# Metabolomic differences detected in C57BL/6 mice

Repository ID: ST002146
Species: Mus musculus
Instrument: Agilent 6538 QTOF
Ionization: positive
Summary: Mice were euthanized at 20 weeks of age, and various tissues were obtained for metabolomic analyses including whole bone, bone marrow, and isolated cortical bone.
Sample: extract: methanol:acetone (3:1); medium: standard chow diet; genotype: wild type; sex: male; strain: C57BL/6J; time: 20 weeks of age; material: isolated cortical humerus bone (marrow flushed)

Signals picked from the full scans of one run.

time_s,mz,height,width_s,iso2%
419,111.940,1.1e4,49,-
421,496.331,6.2e5,7,5
421,518.318,1.8e5,7,-
421,520.331,1.3e5,7,-
421,104.104,1.0e5,14,-
421,542.311,3.7e4,7,-
421,312.021,3.5e4,11,-
421,534.291,1.6e4,7,-
421,1013.640,1.1e4,7,-
421,239.234,9.7e3,8,-
421,596.257,9.0e3,7,-
421,576.275,8.0e3,12,-
423,267.642,4.1e4,8,-
423,494.319,2.7e4,7,-
423,314.027,1.1e4,10,-
423,516.301,9.9e3,7,-
423,148.529,9.9e3,8,-
423,586.228,8.7e3,7,60
424,175.118,9.0e3,38,-
426,510.383,9.6e3,5,-
427,508.366,3.4e4,7,-
427,220.100,2.3e4,27,-
427,468.303,1.1e4,7,-
427,626.342,1.1e4,7,-
427,530.351,9.0e3,7,-
430,482.353,6.1e4,7,-
430,504.336,1.5e4,7,-
430,506.353,8.9e3,8,-
430,154.129,8.2e3,20,-
431,118.907,1.2e4,125,-
457,138.097,3.2e4,16,-
457,156.074,8.4e3,57,-
458,130.084,8.3e3,45,-
460,110.067,4.5e4,61,-
462,188.914,1.7e4,119,-
462,230.884,1.0e4,131,-
465,214.915,1.1e4,91,-
466,101.948,6.0e4,858,-
466,109.073,1.7e4,40,-
466,241.125,1.2e4,44,-
479,138.101,2.9e4,16,-
494,122.961,8.4e4,256,-
502,138.101,2.6e4,12,-
505,109.940,9.0e4,262,-
514,113.961,1.3e4,236,-
515,138.101,2.4e4,23,-
534,112.954,9.7e3,210,-
539,138.097,2.2e4,65,-
556,104.104,2.5e4,11,-
556,258.107,9.1e3,10,-
573,138.101,2.1e4,19,-
607,138.101,1.6e4,10,-
639,138.101,1.6e4,31,-
656,156.887,8.1e3,387,-
707,138.101,1.3e4,37,-
736,138.097,9.8e3,10,-
746,118.919,8.6e3,345,-
754,138.097,1.1e4,20,-
780,138.097,9.2e3,11,-
806,138.097,9.0e3,12,-
807,124.086,1.1e5,189,-
943,124.082,7.1e4,16,-
1030,124.086,4.1e4,91,-
1066,106.001,7.0e4,435,-
1068,113.006,1.0e4,181,-
1083,194.932,1.0e4,240,-
1096,131.999,2.2e4,300,-
1113,140.956,9.9e3,277,-
1115,141.957,1.0e4,14,-
1126,104.005,3.1e4,278,-
1135,100.928,9.1e3,18,-
1137,122.961,1.0e5,215,-
1137,113.961,1.6e4,206,-
1137,120.964,8.0e3,35,-
1139,109.940,1.1e5,214,-
1139,112.954,1.5e4,189,-
1142,107.947,8.4e3,202,-
1146,115.956,9.9e3,211,-
1147,141.953,1.0e4,187,-
1186,124.086,1.7e4,29,-
1187,100.928,8.9e3,61,-
1202,124.082,1.7e4,14,-
1203,100.953,8.0e3,12,-
1220,124.082,1.7e4,10,-
1226,100.928,8.7e3,57,-
1228,124.086,1.9e4,41,-
1326,107.965,4.8e4,31,-
1331,124.082,1.7e6,23,-
1333,139.104,1.7e4,16,-
1334,152.115,2.8e4,26,-
1334,147.087,1.3e4,33,-
1335,166.128,2.1e4,25,-
1335,118.120,9.1e3,112,-
1338,437.190,8.6e3,19,-
1341,217.103,1.1e4,37,-
1348,243.936,1.2e4,50,-
1350,284.326,1.6e4,50,-
1352,218.915,9.0e3,99,-
1353,184.883,8.6e3,41,-
1361,137.106,1.6e4,99,-
